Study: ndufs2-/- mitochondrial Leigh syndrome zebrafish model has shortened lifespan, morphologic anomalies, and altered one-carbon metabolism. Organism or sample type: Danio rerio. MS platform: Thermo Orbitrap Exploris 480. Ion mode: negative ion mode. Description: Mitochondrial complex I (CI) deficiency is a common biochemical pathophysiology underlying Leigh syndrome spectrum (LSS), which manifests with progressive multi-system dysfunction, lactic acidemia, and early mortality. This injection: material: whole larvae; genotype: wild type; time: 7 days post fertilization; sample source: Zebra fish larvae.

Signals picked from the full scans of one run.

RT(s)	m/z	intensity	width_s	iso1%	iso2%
451	110.073	3.1e5	10	-	-
453	145.051	1.9e6	9	-	-
453	261.015	1.8e6	10	-	-
453	140.012	1.7e6	10	-	-
453	239.033	1.6e6	13	-	-
453	85.030	1.5e6	11	-	-
453	109.030	1.5e6	11	-	-
453	95.014	1.4e6	9	-	-
453	236.078	9.0e5	10	-	-
453	137.036	8.7e5	9	-	-
453	125.025	8.7e5	9	-	-
453	173.046	8.4e5	13	-	-
453	276.989	8.2e5	7	-	-
453	203.261	7.5e5	9	-	-
453	170.022	7.4e5	11	-	-
453	381.111	7.2e5	7	-	-
453	297.244	6.9e5	84	-	-
453	183.030	6.6e5	14	-	-
453	187.025	6.2e5	6	-	-
453	139.040	6.2e5	7	-	-
453	346.066	5.9e5	9	-	-
453	179.034	5.5e5	7	-	-
453	939.458	5.5e5	17	-	-
453	407.120	5.4e5	6	-	-
453	126.032	5.0e5	10	-	-
453	93.046	5.0e5	7	-	-
453	108.902	4.7e5	10	-	-
453	122.025	2.3e5	16	-	-
454	203.064	1.8e6	6	-	-
454	201.041	1.5e6	13	-	-
454	123.009	1.1e6	11	-	-
454	139.004	6.8e5	9	-	-
454	226.777	6.7e5	17	-	-
454	350.053	5.7e5	7	-	-
454	527.054	4.3e5	14	-	-
454	389.291	2.6e5	46	-	-
456	167.035	1.8e6	14	-	-
456	303.052	1.2e6	6	-	-
456	169.015	1.2e6	14	-	-
456	203.067	9.4e5	9	-	-
456	279.077	7.8e5	13	-	-
456	418.114	7.7e5	13	-	-
456	115.004	7.2e5	14	-	-
456	418.001	5.7e5	4	-	-
456	199.025	4.2e5	10	-	-
456	157.051	3.5e5	30	-	-
456	162.983	3.2e5	24	-	-
457	307.031	1.7e6	20	-	-
457	98.967	1.3e6	10	-	-
457	181.966	1.2e6	11	-	-
457	229.053	1.2e6	13	-	-
457	328.072	1.2e6	9	-	-
457	145.062	9.5e5	6	-	-
457	938.455	9.2e5	14	-	-
457	395.084	8.2e5	16	-	-
457	630.122	7.6e5	10	-	-
457	251.055	6.5e5	7	-	-
457	413.135	6.2e5	9	-	-
457	197.940	4.4e5	9	-	-
457	327.037	3.5e5	16	-	-
457	1130.181	2.4e5	7	-	-
457	130.958	2.4e5	10	-	-
459	286.979	1.9e6	13	-	-
459	521.034	8.1e5	9	-	-
459	290.089	4.9e5	13	-	-
459	287.125	4.7e5	6	-	-
459	306.034	4.3e5	19	-	-
459	880.151	4.2e5	7	-	-
459	235.997	3.7e5	19	-	-
459	282.253	3.5e5	7	-	-
459	1005.167	3.0e5	7	-	-
459	185.119	2.8e5	23	-	-
459	294.084	2.6e5	16	-	-
459	110.009	2.5e5	7	-	-
459	213.150	1.7e5	19	-	-
460	433.114	1.9e6	10	18	-
460	125.007	1.7e6	7	-	-
460	501.048	1.0e6	7	-	-
460	999.111	9.1e5	7	-	-
460	751.079	7.0e5	6	-	-
460	1124.127	6.9e5	6	-	-
460	755.137	4.2e5	9	-	-
460	787.038	2.2e5	9	-	-
460	168.039	1.5e5	7	-	-
461	146.065	1.4e6	6	-	-
461	125.005	9.2e5	10	-	-
461	253.218	6.8e5	527	-	-
461	173.082	5.4e5	10	-	-
461	771.064	4.6e5	9	-	-
461	1001.108	4.4e5	6	-	-
461	896.079	3.9e5	9	-	-
461	646.049	3.8e5	7	-	-
461	352.122	1.9e5	17	-	-
461	298.024	1.9e5	9	-	-
461	169.087	1.9e5	36	-	-
461	187.109	1.7e5	10	-	-
461	401.113	1.3e5	9	-	-
463	316.035	4.5e5	10	-	-
463	407.101	2.9e5	20	-	-
463	305.082	2.7e5	11	-	-
463	211.002	2.1e5	9	-	-
463	270.216	1.7e5	20	-	-
463	110.036	1.6e5	10	-	-
463	316.117	1.5e5	14	-	-
463	149.046	1.0e5	13	-	-
464	912.133	6.0e5	9	28	-
464	175.025	5.4e5	9	-	-
464	263.071	5.3e5	11	-	-
464	490.151	4.7e5	10	-	-
464	240.074	4.4e5	10	-	-
464	308.033	4.1e5	6	-	-
464	242.221	1.7e5	50	-	-
464	144.067	1.0e5	9	-	-
466	292.059	1.1e6	11	-	-
466	365.136	1.1e6	13	24	-
466	199.002	5.9e5	9	-	-
466	270.077	4.1e5	11	-	-
466	665.070	3.8e5	10	-	-
466	188.068	3.5e5	9	-	-
466	143.072	2.3e5	86	-	-
466	1196.558	2.2e5	13	-	-
467	313.114	1.7e6	7	-	-
467	323.038	1.7e6	11	-	-
467	109.041	1.6e6	9	-	-
467	341.109	1.5e6	11	14	-
467	146.059	1.3e6	9	-	-
467	203.021	1.2e6	9	-	-
467	377.090	1.0e6	21	18	44
467	291.132	9.5e5	6	-	-
467	227.065	9.1e5	10	-	-
467	379.136	7.9e5	7	-	-
467	248.060	7.4e5	11	-	-
467	181.039	7.0e5	9	-	-
467	487.179	5.8e5	7	-	-
467	329.088	4.5e5	7	-	-
467	257.079	4.4e5	6	-	-
467	129.039	3.9e5	11	-	-
467	934.115	3.7e5	6	-	-
467	156.998	3.6e5	17	-	-
467	618.603	3.4e5	11	73	-
467	125.036	3.2e5	10	-	-
467	183.036	3.0e5	9	-	-
467	553.159	2.8e5	14	-	-
467	376.094	2.8e5	9	-	-
467	84.046	2.7e5	10	-	-
467	166.975	2.4e5	7	-	-
467	451.127	2.1e5	20	-	-
467	208.065	1.9e5	31	-	-
467	687.052	1.8e5	6	-	-
467	176.057	1.7e5	14	-	-
467	325.034	1.5e5	10	-	-
467	491.016	1.3e5	10	-	-
469	377.086	1.2e6	16	15	36
469	698.080	1.0e6	11	25	34
469	808.173	9.7e5	7	31	-
469	305.046	9.4e5	17	-	-
469	403.070	9.2e5	20	-	-
469	576.032	9.1e5	10	16	27
469	809.100	8.9e5	9	41	-
469	167.044	8.0e5	9	-	-
469	94.981	7.8e5	24	-	-
469	793.173	7.0e5	9	-	-
469	928.407	6.7e5	23	110	-
469	319.079	6.4e5	9	-	-
469	337.090	5.9e5	7	-	-
469	205.018	4.5e5	9	-	-
469	969.977	4.1e5	14	87	-
469	174.089	4.1e5	9	-	-
469	541.052	4.0e5	11	-	-
469	825.074	4.0e5	9	-	-
469	96.977	4.0e5	27	-	-
469	350.103	3.9e5	10	-	-
469	308.033	3.5e5	7	-	-
469	101.072	3.4e5	7	-	-
469	830.155	3.2e5	7	-	-
469	401.131	2.9e5	10	-	-
469	243.039	2.9e5	10	-	-
469	282.066	2.6e5	7	-	-
469	206.032	2.5e5	11	-	-
469	393.122	2.1e5	7	-	-
469	171.020	2.0e5	40	-	-
469	221.025	1.6e5	23	-	-
469	269.015	1.6e5	9	-	-
469	200.020	1.6e5	20	-	-
469	201.077	1.5e5	10	-	-
469	640.836	1.4e5	14	-	-
470	720.062	5.5e5	10	31	-
470	808.120	4.6e5	14	-	-
470	259.005	4.2e5	10	-	-
470	736.036	3.5e5	7	-	-
470	218.995	2.9e5	10	-	-
470	408.012	2.8e5	10	-	-
470	174.041	2.4e5	16	-	-
470	257.240	2.1e5	14	-	-
470	331.073	2.1e5	30	-	-
470	879.433	1.5e5	17	-	-
471	196.073	1.7e6	10	9	-
471	231.099	1.0e6	11	-	-
471	411.110	4.3e5	9	-	-
471	562.037	3.2e5	13	-	-
